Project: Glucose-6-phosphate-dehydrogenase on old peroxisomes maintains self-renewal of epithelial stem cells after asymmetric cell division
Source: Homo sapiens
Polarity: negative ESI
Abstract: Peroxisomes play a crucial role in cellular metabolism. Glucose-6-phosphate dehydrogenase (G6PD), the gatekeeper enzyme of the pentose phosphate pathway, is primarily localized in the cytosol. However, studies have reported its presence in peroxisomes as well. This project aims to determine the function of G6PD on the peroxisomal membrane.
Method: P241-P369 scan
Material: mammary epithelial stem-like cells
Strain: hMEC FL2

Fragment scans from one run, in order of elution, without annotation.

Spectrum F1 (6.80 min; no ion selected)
strong (>30%): 947.5000 945.9000 943.6000 935.6000 933.3000 926.8000 923.0000 917.9000 906.8000 906.1000 881.6000 860.7000 844.8000 819.4000 802.7000 796.4000 792.4000 782.8000 767.9000 765.4000

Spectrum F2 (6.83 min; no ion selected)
strong (>30%): 942.2000 938.2000 928.1000 921.5000 889.7000 889.0000 876.4000 873.9000 866.1000 863.6000 859.6000 855.7000 838.9000 824.6000 818.1000 807.8000 797.4000 787.1000 760.2000 756.2000

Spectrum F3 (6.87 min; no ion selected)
strong (>30%): 947.4000 945.8000 943.5000 941.1000 933.3000 925.2000 906.1000 904.5000 881.5000 879.1000 875.1000 852.9000 848.9000 831.3000 823.4000 816.6000 813.0000 798.8000 782.7000 751.0000

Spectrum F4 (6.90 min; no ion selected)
strong (>30%): 948.7000 925.5000 921.5000 917.6000 907.1000 886.4000 880.9000 880.1000 867.5000 845.3000 838.8000 834.9000 807.7000 784.8000 783.2000 776.7000 768.7000 767.1000 766.4000 756.1000

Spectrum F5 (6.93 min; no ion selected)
strong (>30%): 926.6000 922.7000 916.3000 903.7000 895.6000 885.9000 885.2000 865.3000 850.1000 840.5000 832.0000 823.2000 821.7000 812.9000 811.3000 809.0000 801.0000 792.2000 757.4000 754.9000

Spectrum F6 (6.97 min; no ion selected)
strong (>30%): 948.5000 946.1000 942.1000 935.8000 930.2000 927.9000 919.9000 917.5000 915.2000 904.8000 894.5000 871.6000 865.3000 846.9000 845.4000 830.2000 826.2000 795.9000 780.8000 754.6000

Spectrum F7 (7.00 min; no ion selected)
strong (>30%): 945.0000 930.8000 924.3000 919.0000 918.0000 914.0000 907.7000 899.7000 840.1000 831.3000 817.1000 809.1000 804.4000 788.5000 778.1000 775.0000 763.0000 756.7000 755.1000 752.7000

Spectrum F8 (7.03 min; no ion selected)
strong (>30%): 936.0000 923.9000 915.3000 905.0000 902.5000 894.7000 892.2000 886.6000 881.9000 875.6000 871.6000 851.4000 844.8000 817.8000 811.5000 801.2000 797.2000 768.0000 766.5000 764.0000

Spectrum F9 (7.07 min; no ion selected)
strong (>30%): 944.9000 938.7000 928.3000 926.1000 914.0000 870.8000 851.7000 845.8000 829.6000 819.3000 814.6000 798.8000 796.5000 794.2000 781.5000 774.0000 771.2000 765.0000 754.7000 750.9000

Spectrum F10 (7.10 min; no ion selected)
strong (>30%): 934.0000 929.3000 919.1000 911.2000 906.5000 896.2000 889.9000 875.8000 873.4000 865.5000 847.7000 845.5000 842.5000 811.8000 805.3000 801.4000 795.7000 791.1000 789.4000 752.5000

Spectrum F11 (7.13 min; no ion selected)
strong (>30%): 938.8000 918.2000 901.4000 874.0000 866.0000 862.0000 861.4000 858.0000 851.7000 831.3000 814.5000 808.3000 807.6000 791.6000 787.6000 775.1000 771.1000 767.3000 759.2000 757.0000

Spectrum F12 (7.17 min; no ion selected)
strong (>30%): 929.2000 925.3000 917.3000 915.1000 906.4000 902.3000 896.0000 892.1000 884.2000 873.4000 848.6000 847.7000 844.4000 840.7000 825.7000 800.7000 799.8000 797.3000 782.3000 759.5000

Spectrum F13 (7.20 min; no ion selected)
strong (>30%): 932.5000 922.2000 903.7000 899.9000 889.0000 880.9000 868.4000 861.9000 858.1000 846.0000 839.7000 827.9000 824.7000 818.4000 787.4000 783.5000 781.9000 766.8000 764.1000 754.9000

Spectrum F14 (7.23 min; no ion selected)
strong (>30%): 945.4000 942.1000 941.4000 920.8000 904.2000 897.9000 892.3000 890.1000 883.6000 871.7000 844.3000 840.0000 829.7000 819.4000 817.9000 807.6000 790.4000 764.1000 763.4000 759.4000

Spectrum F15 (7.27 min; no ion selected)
strong (>30%): 946.6000 942.7000 940.3000 924.5000 923.7000 896.8000 890.5000 886.6000 866.1000 858.1000 850.2000 845.5000 814.6000 806.5000 801.8000 791.5000 775.6000 774.9000 762.1000 752.0000

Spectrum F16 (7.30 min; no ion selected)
strong (>30%): 941.6000 931.3000 918.5000 908.3000 901.9000 898.1000 892.4000 887.8000 881.3000 879.0000 871.0000 867.2000 854.4000 848.8000 846.5000 844.1000 838.5000 837.8000 833.8000 757.1000

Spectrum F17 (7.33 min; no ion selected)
strong (>30%): 930.1000 919.9000 907.1000 896.8000 886.7000 880.2000 876.4000 873.9000 869.9000 866.1000 855.8000 843.0000 820.1000 812.3000 799.5000 791.7000 783.6000 779.7000 763.0000 753.7000

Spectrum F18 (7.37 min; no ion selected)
strong (>30%): 949.5000 931.0000 912.3000 879.1000 876.7000 868.8000 864.9000 862.5000 856.2000 852.2000 848.2000 844.4000 825.3000 815.0000 804.7000 794.4000 782.5000 780.3000 763.2000 757.2000

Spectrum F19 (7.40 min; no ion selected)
strong (>30%): 930.2000 917.6000 897.0000 890.5000 888.2000 884.2000 880.7000 877.9000 866.1000 847.1000 843.2000 824.2000 813.9000 803.6000 799.7000 797.3000 791.8000 789.5000 787.0000 761.9000

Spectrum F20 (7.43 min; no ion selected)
strong (>30%): 929.1000 918.8000 916.5000 908.5000 903.8000 897.5000 875.3000 865.1000 864.4000 860.4000 854.1000 844.5000 816.9000 806.7000 786.2000 779.8000 778.1000 775.9000 767.8000 756.9000

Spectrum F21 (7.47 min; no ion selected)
strong (>30%): 915.6000 914.3000 892.7000 879.9000 876.1000 852.3000 842.7000 836.4000 819.8000 818.3000 810.2000 805.5000 803.8000 800.3000 789.6000 772.3000 766.8000 758.0000 756.4000 755.7000

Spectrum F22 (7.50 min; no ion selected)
strong (>30%): 936.0000 935.0000 932.5000 924.7000 915.9000 912.6000 904.8000 904.0000 895.3000 891.5000 868.4000 864.4000 852.5000 842.2000 820.9000 806.8000 798.0000 794.0000 788.4000 767.1000

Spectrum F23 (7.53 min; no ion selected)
strong (>30%): 948.7000 937.7000 927.3000 914.7000 910.7000 906.7000 893.4000 890.8000 884.5000 852.9000 840.3000 832.2000 821.9000 820.3000 818.1000 795.0000 791.0000 784.7000 773.7000 757.8000

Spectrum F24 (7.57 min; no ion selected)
strong (>30%): 946.7000 945.2000 942.8000 934.9000 926.8000 924.1000 916.5000 915.8000 903.3000 876.9000 839.8000 833.3000 827.0000 810.3000 806.4000 796.1000 789.8000 786.0000 775.7000 769.2000

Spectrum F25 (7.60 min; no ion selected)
strong (>30%): 929.3000 923.0000 907.1000 896.8000 877.1000 867.4000 844.4000 840.4000 830.1000 814.2000 809.7000 807.2000 797.0000 794.4000 792.9000 789.1000 786.6000 781.0000 770.7000 770.0000

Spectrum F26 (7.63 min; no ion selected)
strong (>30%): 949.3000 937.2000 932.3000 930.2000 919.9000 916.0000 906.0000 903.8000 897.0000 888.9000 877.0000 866.7000 857.9000 843.7000 833.4000 830.9000 826.9000 814.9000 800.3000 764.2000

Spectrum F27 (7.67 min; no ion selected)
strong (>30%): 935.3000 929.1000 921.2000 913.2000 906.7000 898.1000 881.5000 879.9000 869.6000 856.8000 848.9000 836.2000 818.8000 795.2000 786.4000 782.4000 772.2000 762.0000 756.2000 755.5000

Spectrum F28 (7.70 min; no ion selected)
strong (>30%): 940.5000 935.5000 924.5000 901.5000 895.1000 891.2000 879.1000 872.9000 861.9000 858.0000 847.8000 835.0000 831.0000 828.9000 824.7000 808.8000 773.4000 764.6000 760.7000 750.5000

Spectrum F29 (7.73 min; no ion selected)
strong (>30%): 949.6000 941.8000 939.3000 935.3000 933.7000 923.4000 913.1000 906.8000 893.9000 877.6000 871.1000 867.1000 861.5000 849.0000 840.2000 811.1000 805.5000 786.4000 782.6000 751.7000

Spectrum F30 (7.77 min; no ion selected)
strong (>30%): 930.4000 921.6000 917.6000 907.5000 897.2000 876.6000 874.2000 866.4000 853.5000 847.2000 837.0000 833.1000 821.1000 799.8000 783.2000 769.0000 762.6000 758.8000 756.4000 750.7000
